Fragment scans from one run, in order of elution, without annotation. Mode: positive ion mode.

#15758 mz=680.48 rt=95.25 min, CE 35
663.13:80 662.22:100 661.44:52 645.67:25 644.79:26 620.36:29 619.64:19 601.30:23 591.23:31 539.44:38 521.24:63 437.51:24 411.38:21 377.20:39 371.14:33 361.43:23 316.31:25 246.06:30

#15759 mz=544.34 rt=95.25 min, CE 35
527.27:2 526.31:6 525.38:5 509.22:3 507.34:2 498.25:3 495.30:2 485.38:100 465.24:3 328.42:2 324.89:2 313.18:3

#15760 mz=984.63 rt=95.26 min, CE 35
966.67:34 956.38:34 946.95:30 940.22:15 938.78:36 930.50:15 925.31:15 924.29:27 870.60:26 853.63:31 836.36:100 827.81:47 763.19:33 619.72:18 618.98:19 605.60:19 521.21:33 301.01:16

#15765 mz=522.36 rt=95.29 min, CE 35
504.37:100 184.04:32

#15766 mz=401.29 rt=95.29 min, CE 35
384.90:7 383.33:100 382.57:16 373.23:5 369.14:3 343.19:6 340.98:5 335.35:8 326.97:5 313.09:5 311.11:5 256.47:3 239.11:31 150.94:39 144.93:7 134.96:3 132.99:11 126.81:24

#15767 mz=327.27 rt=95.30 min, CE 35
310.20:100 300.24:2 292.10:4 286.40:2 282.14:8 268.36:2 250.21:9 249.14:3 228.16:5 214.15:6 213.09:3 200.14:2 155.96:3 142.96:2 128.95:3

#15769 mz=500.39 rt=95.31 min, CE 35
482.42:100 236.08:9

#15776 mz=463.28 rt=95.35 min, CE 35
445.39:100 435.17:10 419.32:16 407.56:11 405.19:28 403.32:24 400.23:20 387.09:23 379.39:11 377.01:12 347.05:10 333.30:13 296.41:18 293.32:11 217.29:12 200.91:14 195.13:10 186.98:17

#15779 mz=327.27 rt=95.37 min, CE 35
310.18:100 292.20:6 282.24:7 268.22:3 250.19:8 228.10:7 214.10:4 213.06:2 129.86:2 128.86:3 110.98:2

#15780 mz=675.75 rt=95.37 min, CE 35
658.55:11 657.47:100 629.03:11 617.40:17 615.52:15 611.43:14 601.57:11 597.17:12 575.47:9 545.25:21 537.40:18 534.83:17 487.60:17 485.26:9 472.77:10 466.49:19 393.37:9 391.04:13

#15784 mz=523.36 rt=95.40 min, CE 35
505.34:100 504.41:40 184.98:6 183.97:46

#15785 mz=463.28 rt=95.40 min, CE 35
463.12:38 445.39:100 417.50:44 405.35:68 399.30:28 389.27:38 387.47:59 365.36:34 345.19:59 330.11:21 273.47:20 251.09:30 228.97:28 223.04:27 205.98:24 200.11:26 194.91:51 194.17:20

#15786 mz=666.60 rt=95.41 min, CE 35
649.35:100 648.07:29 633.66:47 624.59:20 610.42:100 609.64:37 603.22:20 595.01:23 579.04:21 578.26:19 566.71:27 553.34:50 538.29:22 486.24:20 461.55:28 434.33:26 420.23:20 403.11:24

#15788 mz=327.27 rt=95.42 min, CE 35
310.16:100 292.28:3 282.20:6 268.17:4 250.24:8 249.14:2 228.10:3 227.27:2 214.12:3 213.04:3 170.01:2 144.13:4 142.92:2 129.92:3 128.95:3 96.95:3

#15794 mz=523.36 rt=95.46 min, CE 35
505.39:100 504.38:31 185.05:7 183.96:36

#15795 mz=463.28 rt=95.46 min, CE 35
446.52:22 445.46:100 420.05:15 419.37:15 417.17:19 413.58:18 390.55:14 375.18:20 374.42:16 355.41:17 337.38:25 323.32:12 315.17:13 305.12:18 232.86:12 210.79:12 194.76:29 169.17:13

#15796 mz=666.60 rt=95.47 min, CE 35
649.36:12 648.35:62 647.49:20 635.47:15 631.20:13 617.30:19 612.97:24 610.30:100 604.23:28 579.23:14 505.26:15 433.11:13 392.44:15 350.37:11 348.39:11 338.24:12 311.48:15 279.13:13

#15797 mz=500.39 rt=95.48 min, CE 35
482.41:100 236.13:9

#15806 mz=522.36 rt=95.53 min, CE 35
505.40:100 504.52:29 185.05:8 183.97:42

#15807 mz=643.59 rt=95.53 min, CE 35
635.16:16 627.54:18 625.57:100 608.27:24 607.39:21 580.19:15 579.18:25 569.12:12 555.28:23 485.54:17 439.06:17 387.26:18 369.32:14 335.39:39 325.40:21 323.00:26 281.26:14 243.13:36

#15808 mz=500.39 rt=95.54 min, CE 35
482.39:100 236.14:9

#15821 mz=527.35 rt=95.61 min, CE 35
509.31:24 499.38:23 485.37:100 467.32:66 457.32:7 439.38:7 428.22:7 401.35:6 399.36:8 387.40:7 383.28:8 373.19:5 369.23:15 359.15:7 355.33:8 341.22:11 267.17:5 243.24:6

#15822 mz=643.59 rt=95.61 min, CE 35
643.85:16 626.39:13 625.47:100 624.83:22 615.88:14 611.82:22 609.37:14 578.71:13 545.28:20 542.17:13 541.39:17 509.47:17 500.91:16 467.04:11 369.28:15 326.60:15 261.23:22 242.98:41

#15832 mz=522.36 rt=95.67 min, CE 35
504.35:100 183.98:30

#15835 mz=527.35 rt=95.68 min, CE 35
509.39:15 499.48:9 485.32:100 467.28:67 457.32:6 443.16:7 429.40:8 415.09:6 401.30:13 387.27:6 385.33:6 383.32:7 373.19:10 369.27:8 359.43:5 355.34:5 341.23:7 285.18:6

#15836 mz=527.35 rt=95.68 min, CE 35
510.42:25 500.40:18 486.40:100 485.59:48 484.39:9 468.48:87 467.37:23 458.42:8 430.33:7 429.13:21 402.38:11 387.32:7 386.23:7 369.31:8 360.31:11 344.10:10 342.24:8 303.26:8

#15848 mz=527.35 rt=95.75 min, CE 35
509.46:14 499.54:11 485.34:100 467.36:76 457.53:7 439.39:6 429.42:7 401.26:7 387.34:5 385.33:4 383.28:7 373.31:10 369.30:11 359.33:6 357.28:6 341.28:9 285.19:5 269.13:5

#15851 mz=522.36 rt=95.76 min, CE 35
504.37:100 184.01:37

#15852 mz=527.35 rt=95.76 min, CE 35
510.38:16 500.39:13 486.18:100 468.47:62 467.60:17 440.31:7 430.37:6 429.27:6 402.31:7 400.24:5 388.21:8 386.38:6 384.30:6 370.24:8 369.30:6 360.26:5 356.33:6 342.30:7

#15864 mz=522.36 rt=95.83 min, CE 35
504.43:100 183.98:36

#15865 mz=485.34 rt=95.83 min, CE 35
467.31:79 457.36:100 443.31:13 439.30:22 401.41:14 387.29:39 386.55:26 373.33:26 359.23:40 357.30:16 347.30:10 345.26:16 343.19:24 317.34:11 275.21:11 261.09:10 259.23:11 247.18:12

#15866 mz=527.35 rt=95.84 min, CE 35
510.37:17 509.51:9 500.44:15 499.44:11 486.42:100 485.46:43 468.51:99 467.39:29 440.52:11 430.37:12 429.22:14 402.34:10 401.31:8 384.36:13 383.25:10 370.33:9 369.34:10 358.27:9

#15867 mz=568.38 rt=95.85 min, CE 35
550.39:18 549.39:8 540.54:8 527.40:16 526.35:100 509.33:19 508.36:76 485.25:6 480.45:6 469.27:9 467.20:9 440.35:24 426.40:9 416.05:9 398.29:7 382.39:6 381.45:7 380.21:14

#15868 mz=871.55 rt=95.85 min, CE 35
853.67:14 829.57:57 828.95:18 828.29:13 811.59:100 810.55:33 769.37:44 751.50:62 727.67:13 709.59:22 691.56:37 653.49:17 609.66:14 597.48:16 593.58:13 567.36:17 549.41:17 497.42:15

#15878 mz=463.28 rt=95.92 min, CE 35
463.16:29 445.44:100 444.81:19 435.06:23 405.35:67 402.40:20 401.74:38 389.39:32 378.10:19 375.38:23 363.10:23 355.27:22 347.37:17 281.21:27 213.00:14 208.94:29 194.04:34 149.14:15

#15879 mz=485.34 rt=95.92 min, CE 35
467.39:100 457.40:75 439.39:32 401.42:12 387.27:35 386.34:21 377.23:14 373.26:22 359.24:61 357.22:15 345.34:16 343.30:18 337.38:20 275.21:14 273.16:13 261.19:19 233.23:10 148.93:14

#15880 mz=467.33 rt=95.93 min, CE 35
449.36:54 439.46:42 425.42:16 397.34:21 383.32:69 382.26:20 369.27:100 368.23:46 355.25:45 353.31:17 341.23:46 339.19:26 325.23:20 285.22:22 269.07:17 257.12:19 255.09:19 241.16:15

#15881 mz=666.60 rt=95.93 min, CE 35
649.36:39 648.36:100 625.56:11 610.28:92 609.54:23 588.82:12 576.25:11 554.36:22 553.36:11 536.46:13 415.71:12 387.14:10 373.14:17 337.10:11 312.95:13 309.12:11 283.56:10 192.70:11

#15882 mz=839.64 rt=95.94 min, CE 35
821.55:41 811.39:5 797.65:32 779.71:100 740.66:6 714.58:4 713.57:5 711.60:9 697.14:5 667.18:7 587.58:5 510.55:6 509.45:15 508.42:4 467.40:44 383.11:6 355.20:8 297.26:7

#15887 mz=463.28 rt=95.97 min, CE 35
463.36:37 445.34:100 435.18:24 429.32:18 427.38:15 422.26:22 417.43:23 408.25:23 405.47:35 401.36:14 378.26:16 351.17:15 337.29:34 311.35:14 303.05:16 295.41:17 267.56:21 213.11:37

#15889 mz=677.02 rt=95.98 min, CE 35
659.40:76 658.43:100 640.98:35 618.42:32 617.55:25 616.68:18 588.94:69 574.03:16 527.21:19 518.36:23 495.14:15 463.22:26 449.70:22 432.94:16 407.23:19 397.74:16 373.28:22 301.35:18

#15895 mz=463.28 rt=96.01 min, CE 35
446.53:17 445.45:100 444.82:96 435.05:39 431.00:19 427.44:17 419.37:26 417.21:18 409.35:22 405.32:56 389.20:34 359.36:19 350.17:18 337.26:20 334.29:30 245.03:16 194.95:31 181.12:18

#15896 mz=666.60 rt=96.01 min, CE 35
649.68:57 648.57:83 635.66:32 631.06:19 620.61:20 612.68:16 611.89:20 610.22:100 608.56:17 560.61:12 554.52:59 525.10:13 517.54:13 508.29:15 452.54:20 361.31:16 341.13:15 311.69:14

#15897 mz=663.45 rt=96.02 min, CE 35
607.25:100 551.21:50 495.30:7

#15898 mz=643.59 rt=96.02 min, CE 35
625.82:22 625.15:100 607.71:55 585.77:28 585.12:19 583.68:74 569.17:37 555.34:39 553.30:18 544.83:30 435.26:20 393.07:19 391.32:19 373.19:35 370.90:23 335.63:36 335.03:22 286.12:25

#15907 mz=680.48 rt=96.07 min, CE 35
663.26:76 662.10:100 648.68:14 636.09:28 634.07:28 624.56:11 606.32:10 604.41:17 595.48:14 576.16:35 460.24:12 392.30:25 370.05:16 306.06:12 279.15:12 261.74:15 230.22:26 229.25:12

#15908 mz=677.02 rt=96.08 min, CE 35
660.14:23 659.40:100 658.63:96 658.00:61 619.41:33 617.52:17 616.38:20 547.76:15 531.39:21 488.01:20 419.50:19 403.03:26 371.97:23 363.35:17 357.17:18 313.24:20 269.19:18 252.37:21

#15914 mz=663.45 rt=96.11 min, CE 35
607.28:100 551.30:46 495.35:5

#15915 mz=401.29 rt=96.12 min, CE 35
384.93:15 383.19:100 370.05:11 365.01:14 341.18:13 335.25:44 327.18:9 313.28:8 296.81:7 285.23:9 257.24:55 239.09:47 211.09:10 150.94:79 144.96:71 134.81:10 132.92:30 126.92:52

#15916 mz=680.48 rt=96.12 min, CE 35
663.39:71 662.32:100 661.50:64 645.18:65 637.88:40 636.65:26 634.27:33 623.15:33 620.25:58 616.34:28 613.13:36 598.54:30 590.99:23 507.09:40 429.39:25 404.42:34 375.19:47 324.77:32

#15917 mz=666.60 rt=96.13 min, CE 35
651.05:14 649.66:100 635.15:25 623.30:18 621.04:25 607.37:19 593.34:39 577.62:14 554.66:16 480.51:21 457.60:14 433.37:22 411.22:15 405.47:14 385.26:17 371.16:16 311.25:18 267.13:15

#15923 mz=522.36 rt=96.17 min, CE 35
504.40:100 183.98:35

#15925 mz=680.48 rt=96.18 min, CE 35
663.72:35 662.71:100 661.60:28 645.50:16 644.61:32 642.30:18 635.63:18 627.38:16 619.57:11 617.26:17 599.73:12 549.57:13 537.30:16 531.65:11 520.90:16 498.34:16 359.48:11 347.93:12

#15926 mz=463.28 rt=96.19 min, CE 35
447.24:35 446.53:100 445.69:79 432.97:26 420.43:37 415.52:23 407.28:21 406.47:25 404.60:50 401.13:44 391.35:20 361.33:26 313.36:20 272.01:28 214.17:30 183.14:23 140.78:28 130.02:25

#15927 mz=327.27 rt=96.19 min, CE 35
310.20:100 292.33:5 282.11:6 250.16:8 249.03:3 228.06:4 214.11:5 213.16:3 199.10:2 155.00:2 144.05:2 143.12:3 129.88:2 128.86:3

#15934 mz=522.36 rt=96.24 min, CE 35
504.40:100 183.93:35

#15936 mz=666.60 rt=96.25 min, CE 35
650.42:28 649.62:100 635.78:23 623.45:20 621.21:24 611.40:47 593.65:56 563.07:21 449.58:16 427.41:22 407.06:29 391.06:24 337.35:30 329.47:16 311.32:31 309.25:19 291.29:15 288.82:28

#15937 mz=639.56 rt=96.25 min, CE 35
621.38:76 611.63:28 603.67:15 592.90:12 576.19:8 563.23:12 542.92:8 518.97:8 449.23:11 441.44:9 431.08:9 407.08:42 406.38:24 393.20:9 389.19:100 387.07:19 371.26:34 369.19:9

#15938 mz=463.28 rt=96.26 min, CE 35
447.47:45 446.38:100 445.33:26 420.07:24 417.98:32 410.10:24 406.59:44 397.50:23 396.02:24 389.26:48 386.24:25 367.21:21 317.26:24 309.19:21 268.14:25 232.85:23 209.17:21 144.98:21

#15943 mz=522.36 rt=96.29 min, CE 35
504.38:100 184.02:35

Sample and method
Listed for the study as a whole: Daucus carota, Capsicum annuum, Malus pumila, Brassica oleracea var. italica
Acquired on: LTQ-FT (Thermo Fisher Scientific)
This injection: organism: Daucus carota; tissue: root; isolate: KDRI2022_SE62_KP003
Project: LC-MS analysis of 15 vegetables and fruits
